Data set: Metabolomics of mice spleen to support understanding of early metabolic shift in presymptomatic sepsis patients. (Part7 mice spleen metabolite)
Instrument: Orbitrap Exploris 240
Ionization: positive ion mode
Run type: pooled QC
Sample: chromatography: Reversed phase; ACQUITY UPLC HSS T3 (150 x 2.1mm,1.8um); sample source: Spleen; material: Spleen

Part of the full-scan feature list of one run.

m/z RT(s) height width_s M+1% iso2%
683.876 325 5.3e5 4 72 -
336.711 325 4.6e5 3 34 -
456.251 325 3.7e5 3 82 -
278.117 325 1.4e6 3 - -
282.142 326 1.6e6 3 - -
345.250 326 1.4e6 3 19 -
225.087 326 7.4e5 3 - -
706.423 326 6.9e5 3 - -
393.250 326 6.9e5 3 - -
583.284 326 6.7e5 3 - -
706.623 326 6.6e5 4 - -
337.080 326 5.1e5 3 - -
706.824 326 4.9e5 4 - -
343.198 326 4.8e5 3 - -
161.092 326 4.6e5 3 - -
388.256 326 4.4e5 5 - -
144.066 326 4.3e5 3 - -
292.145 326 4.0e5 3 - -
732.228 326 3.9e5 3 - -
407.229 326 3.5e5 5 - -
706.223 326 3.3e5 3 - -
707.025 326 2.9e5 3 - -
732.428 326 2.8e5 3 - -
241.118 327 1.3e6 3 - -
391.201 327 1.3e6 3 - -
495.286 327 1.1e6 3 54 -
546.987 327 1.1e6 3 90 -
820.482 327 1.0e6 3 - -
298.115 327 9.1e5 3 - -
349.659 327 8.7e5 3 - -
656.387 327 8.0e5 3 - -
656.587 327 6.9e5 3 - -
820.232 327 6.7e5 3 70 -
467.259 327 6.2e5 3 - -
819.980 327 5.0e5 3 65 -
656.789 327 4.8e5 3 - -
259.129 327 4.7e5 3 - -
235.111 327 4.5e5 3 - -
732.027 327 4.3e5 3 - -
656.186 327 3.0e5 3 - -
347.192 327 2.9e5 3 - -
848.983 327 2.8e5 3 - -
338.171 327 2.5e6 3 17 -
360.701 327 1.3e6 3 - -
318.202 327 5.8e5 7 - -
274.091 327 4.6e5 3 - -
728.033 327 4.5e5 3 - -
253.106 327 3.8e5 3 - -
727.833 327 3.6e5 3 - -
728.233 327 3.4e5 3 - -
88.112 327 2.8e5 3 - -
465.293 328 2.1e6 3 49 -
288.203 328 1.3e6 3 - -
512.651 328 4.9e5 3 94 -
620.010 328 4.3e5 3 119 -
359.229 328 4.3e5 3 - -
739.961 328 3.9e5 3 92 -
303.095 328 3.9e5 3 - -
148.060 328 3.3e5 3 - -
361.199 329 2.6e6 3 16 -
493.644 329 1.4e6 3 95 -
340.198 329 1.3e6 3 - -
553.814 329 3.2e5 4 66 -
386.186 329 3.0e5 3 - -
557.353 329 2.9e5 4 - -
279.137 329 2.8e5 4 - -
342.159 329 7.4e5 3 - -
401.287 329 6.6e5 3 21 -
444.318 329 2.9e5 3 - -
419.244 329 2.8e5 3 - -
320.175 330 2.1e6 3 - -
389.690 330 1.3e6 3 42 -
199.144 330 1.3e6 3 - -
310.174 330 1.2e6 3 - -
310.140 330 1.2e6 3 - -
418.266 330 1.1e6 3 - -
373.706 330 1.1e6 3 36 -
472.949 330 9.6e5 3 79 -
581.804 330 6.7e5 4 - -
252.159 330 6.3e5 6 - -
581.553 330 5.0e5 3 95 -
355.198 330 4.3e5 4 - -
497.526 330 4.0e5 2 - -
662.697 330 3.3e5 3 115 -
593.354 330 3.2e5 5 71 -
612.305 330 2.8e5 4 - -
219.134 331 2.4e6 3 - -
196.118 331 1.1e6 3 - -
775.068 331 9.9e5 3 110 -
708.920 331 9.1e5 3 69 -
402.271 331 8.1e5 3 - -
354.115 331 5.7e5 3 - -
434.280 331 5.5e5 3 40 -
748.243 331 5.5e5 3 - -
303.166 331 5.2e5 3 - -
778.373 331 4.7e5 3 - -
748.042 331 4.6e5 3 - -
325.148 331 4.4e5 3 - -
567.678 331 3.7e5 4 96 -
934.800 331 3.4e5 3 88 -
497.795 331 3.2e5 3 64 -
748.443 331 3.0e5 3 - -
322.653 331 2.9e5 3 - -
290.171 331 2.9e5 4 - -
644.303 331 2.8e5 3 - -
474.256 331 2.7e5 3 - -
157.110 331 1.4e6 3 - -
117.055 331 1.1e6 3 - -
281.053 331 9.6e5 3 - -
563.005 331 8.1e5 3 87 -
640.378 331 7.3e5 3 32 -
387.271 331 6.5e5 3 - -
470.146 331 6.1e5 3 - -
156.104 331 6.1e5 3 - -
690.884 331 5.4e5 3 69 -
530.953 331 5.0e5 3 120 -
357.250 331 4.8e5 7 - -
137.087 331 4.6e5 3 - -
126.118 331 3.8e5 3 - -
427.254 331 3.6e5 3 - -
570.666 331 3.6e5 2 93 -
788.207 331 3.4e5 3 - -
138.093 331 2.8e5 3 - -
232.154 332 2.7e6 3 - -
485.188 332 2.4e6 3 - -
81.033 332 1.4e6 3 - -
359.240 332 9.7e5 3 - -
99.044 332 7.5e5 3 - -
296.194 332 5.8e5 3 - -
556.345 332 4.8e5 3 70 -
286.176 332 4.3e5 5 - -
818.082 332 3.2e5 3 108 -
251.106 333 1.6e6 3 - -
282.142 333 6.1e5 2 - -
276.155 333 5.5e5 3 - -
689.346 333 4.9e5 3 - -
298.137 333 4.6e5 3 - -
429.731 333 3.6e5 3 - -
710.426 333 3.4e5 4 - -
668.889 333 3.2e5 2 - -
565.675 333 1.8e6 3 84 -
134.081 333 1.8e6 3 - -
227.139 333 1.3e6 3 - -
171.113 333 1.1e6 3 - -
255.131 333 1.0e6 3 - -
474.303 333 9.7e5 3 - -
509.314 333 6.7e5 3 81 -
389.251 333 6.6e5 3 - -
157.097 333 5.2e5 3 - -
268.127 333 4.5e5 3 - -
403.230 333 4.1e5 3 - -
676.387 333 3.5e5 3 - -
340.150 333 2.9e5 2 - -
188.068 334 2.7e6 3 - -
149.060 334 2.4e6 3 - -
131.049 334 1.6e6 3 - -
266.011 334 1.1e6 4 - -
418.266 334 1.0e6 3 - -
246.145 334 1.0e6 4 - -
421.256 334 9.8e5 3 - -
385.085 334 9.4e5 3 - -
103.054 334 7.6e5 3 - -
634.336 334 7.0e5 3 82 -
353.216 334 5.7e5 3 - -
848.510 334 4.5e5 3 - -
512.775 334 3.9e5 3 - -
317.182 334 3.8e5 4 - -
677.054 334 3.7e5 3 - -
107.049 334 3.1e5 3 - -
697.327 335 2.3e6 3 33 -
350.184 335 2.2e6 3 34 -
349.167 335 2.0e6 3 34 -
406.680 335 1.8e6 3 34 -
699.361 335 1.4e6 3 35 -
566.654 335 1.3e6 3 104 -
390.214 335 1.3e6 3 - -
373.208 335 8.1e5 3 - -
485.308 335 6.8e5 3 - -
812.353 335 6.1e5 3 - -
819.245 335 5.4e5 3 - -
86.183 335 4.9e5 2 - -
405.228 335 3.8e5 3 - -
551.167 335 3.8e5 3 - -
184.170 335 2.7e5 3 - -
969.808 335 2.7e6 4 - -
968.805 335 2.5e6 4 - -
436.256 335 1.8e6 3 - -
373.256 335 1.5e6 3 - -
150.058 335 1.4e6 3 - -
271.109 335 1.3e6 3 - -
247.111 335 1.2e6 19 13 -
646.874 335 7.8e5 3 - -
819.647 335 5.5e5 3 - -
974.801 335 4.9e5 4 - -
72.081 335 4.5e5 5 - -
780.444 335 4.4e5 3 - -
361.208 335 4.2e5 3 - -
974.550 335 4.2e5 4 - -
819.446 335 3.9e5 3 - -
778.049 335 3.3e5 4 - -
972.560 335 3.3e5 3 - -
779.642 335 3.3e5 5 - -
819.045 335 3.0e5 3 70 -
639.383 335 2.8e5 4 - -
646.540 336 1.9e6 3 - -
646.373 336 1.7e6 3 77 -
545.810 336 1.5e6 3 61 -
424.230 336 1.2e6 3 41 -
786.430 336 9.5e5 3 - -
646.206 336 8.7e5 3 - -
778.450 336 8.1e5 4 - -
786.229 336 7.9e5 2 - -
778.250 336 7.6e5 4 - -
780.042 336 7.5e5 4 - -
779.843 336 6.9e5 3 - -
786.629 336 6.9e5 3 - -
780.244 336 6.0e5 5 - -
778.650 336 5.9e5 4 - -
602.387 336 5.7e5 3 - -
452.740 336 5.6e5 3 55 -
778.851 336 5.6e5 3 - -
364.209 336 5.5e5 3 51 -
473.308 336 5.1e5 3 - -
786.831 336 4.9e5 3 - -
304.150 336 4.8e5 3 - -
562.316 336 4.6e5 3 - -
393.249 336 4.2e5 3 - -
320.195 336 3.4e5 4 47 -
86.228 336 2.9e5 3 - -
86.139 336 2.9e5 3 - -
787.031 336 2.9e5 3 - -
509.306 337 2.3e6 3 25 -
213.160 337 1.4e6 3 - -
393.733 337 1.2e6 3 36 -
310.174 337 8.8e5 3 - -
417.246 337 4.9e5 3 - -
468.257 337 4.6e5 3 - -
542.330 337 4.3e5 3 - -
730.836 337 2.8e5 3 - -
801.251 337 2.5e6 3 - -
801.452 337 2.1e6 3 - -
801.051 337 2.1e6 3 21 -
800.851 337 1.2e6 3 54 -
801.653 337 1.1e6 4 - -
282.142 337 6.7e5 3 - -
242.150 337 5.4e5 2 - -
406.201 337 5.4e5 2 - -
630.009 337 4.5e5 3 108 -
804.255 337 3.8e5 3 - -
749.183 337 3.6e5 3 - -
545.640 337 3.5e5 3 - -
418.230 337 3.3e5 3 - -
667.710 337 2.8e5 3 122 -
496.257 338 2.1e6 3 51 -
283.129 338 1.9e6 3 - -
485.359 338 1.6e6 3 26 -
671.135 338 7.7e5 4 53 -
318.166 338 6.9e5 3 - -
157.134 338 6.4e5 3 - -
225.121 338 6.3e5 3 - -
670.884 338 6.2e5 3 120 -
685.391 338 5.5e5 3 - -
522.293 338 5.0e5 3 102 -
894.511 338 4.9e5 3 - -
804.055 338 4.8e5 3 - -
685.140 338 4.5e5 3 118 -
788.250 338 3.7e5 3 - -
667.878 338 3.6e5 3 62 -
790.043 338 3.5e5 3 - -
788.650 338 3.3e5 3 - -
894.846 338 3.2e5 3 - -
803.855 338 3.1e5 3 - -
786.048 339 2.5e6 3 - -
785.246 339 2.1e6 3 49 -
399.266 339 1.3e6 3 41 -
384.685 339 9.7e5 3 41 -
290.171 339 9.1e5 3 - -
654.874 339 7.9e5 3 - -
442.199 339 7.4e5 3 47 -
688.895 339 7.1e5 3 42 -
316.212 339 6.5e5 3 - -
654.707 339 5.8e5 3 77 -
688.644 339 5.6e5 3 105 -
788.451 339 3.6e5 3 - -
796.431 339 3.4e5 3 - -
796.230 339 3.2e5 3 - -
655.208 339 2.9e5 4 - -
312.153 339 2.9e5 3 - -
850.748 339 2.8e5 3 - -
275.100 339 2.6e6 3 13 -
320.182 339 1.9e6 3 14 -
136.076 339 1.8e6 3 - -
505.229 339 1.7e6 3 - -
342.164 339 9.8e5 3 - -
542.837 339 9.3e5 3 56 -
347.177 339 5.3e5 3 47 -
236.092 339 4.5e5 3 - -
475.288 339 4.0e5 3 - -
284.161 339 3.8e5 3 - -
291.074 339 3.7e5 3 - -
850.498 339 2.8e5 3 86 -
692.044 340 2.5e6 3 93 -
286.176 340 1.6e6 3 - -
331.234 340 1.4e6 3 - -
324.192 340 9.0e5 3 - -
306.179 340 7.7e5 3 - -
547.309 340 4.3e5 3 - -
415.279 340 4.1e5 3 - -
345.212 340 4.0e5 5 - -
637.821 340 3.3e5 3 - -
519.535 340 3.0e5 3 - -
536.804 341 1.6e6 4 62 -
401.287 341 1.5e6 3 21 -
319.140 341 1.1e6 3 - -
89.060 341 9.1e5 4 - -
133.086 341 8.7e5 3 - -
217.105 341 6.5e5 3 - -
317.210 341 5.5e5 2 37 -
303.132 341 5.1e5 3 - -
274.176 341 4.9e5 3 - -
475.312 341 4.5e5 3 - -
449.790 341 4.4e5 3 - -
379.209 341 4.4e5 3 - -
398.142 341 4.2e5 3 - -
358.205 341 4.1e5 3 52 -
294.145 341 3.8e5 3 - -
301.116 341 3.6e5 9 - -
177.112 341 3.4e5 3 - -
608.315 341 3.2e5 3 117 -
479.700 341 3.2e5 3 - -
479.500 341 2.7e5 3 - -
947.048 341 1.9e6 3 80 -
292.133 341 1.9e6 3 - -
359.240 341 1.8e6 3 - -
132.102 341 1.2e6 6 - -
173.128 341 1.1e6 3 - -
632.035 341 1.0e6 3 - -
201.123 341 9.6e5 3 - -
401.240 341 9.2e5 3 - -
496.628 341 9.2e5 3 78 -
346.137 341 8.2e5 3 - -
631.868 341 6.6e5 3 101 -
382.245 341 6.3e5 3 - -
357.213 341 5.6e5 4 - -
762.637 341 5.5e5 3 - -
769.024 341 5.4e5 3 - -
744.439 341 5.0e5 3 93 -
768.823 341 4.7e5 3 - -
189.123 341 4.6e5 3 - -
319.059 341 4.3e5 3 - -
631.700 341 4.3e5 3 - -
769.225 341 4.0e5 3 - -
760.843 341 3.5e5 3 - -
84.250 341 3.5e5 3 - -
632.370 341 3.5e5 3 - -
762.837 341 3.3e5 3 - -
538.300 341 3.3e5 3 - -
84.227 341 3.1e5 3 - -
599.375 341 3.0e5 3 - -
663.897 341 2.9e5 3 - -
343.198 341 2.8e5 5 - -
418.907 342 5.5e5 2 63 -
345.250 342 5.1e5 3 - -
331.198 342 4.9e5 4 - -
762.436 342 4.6e5 3 - -
627.857 342 4.0e5 3 - -
761.044 342 3.8e5 3 - -
608.971 342 3.7e5 3 84 -
761.244 342 3.3e5 3 - -
717.876 343 3.8e5 3 - -
233.150 343 2.1e6 3 - -
318.202 343 1.6e6 3 17 -
565.260 343 3.9e5 3 - -
213.160 343 3.8e5 3 - -
478.807 343 3.6e5 3 - -
515.283 343 3.5e5 3 - -
640.368 343 3.4e5 4 - -
305.171 343 2.9e5 3 - -
610.283 343 2.8e5 3 - -
72.081 344 2.9e6 3 - -
768.240 344 2.7e6 3 - -
959.798 344 2.4e6 4 92 -
768.040 344 2.3e6 4 - -
768.441 344 1.8e6 4 - -
268.127 344 1.7e6 3 - -
225.121 344 1.7e6 3 - -
229.118 344 1.6e6 3 - -
783.845 344 1.6e6 4 - -
783.644 344 1.5e6 3 - -
767.839 344 1.4e6 3 - -
768.642 344 1.3e6 3 - -
778.450 344 1.3e6 3 - -
778.249 344 1.1e6 3 - -
960.550 344 1.1e6 3 - -
784.046 344 1.1e6 3 - -
778.652 344 1.1e6 3 - -
959.548 344 1.0e6 3 - -
104.071 344 9.5e5 3 - -
784.246 344 8.8e5 3 - -
783.444 344 8.7e5 3 50 -
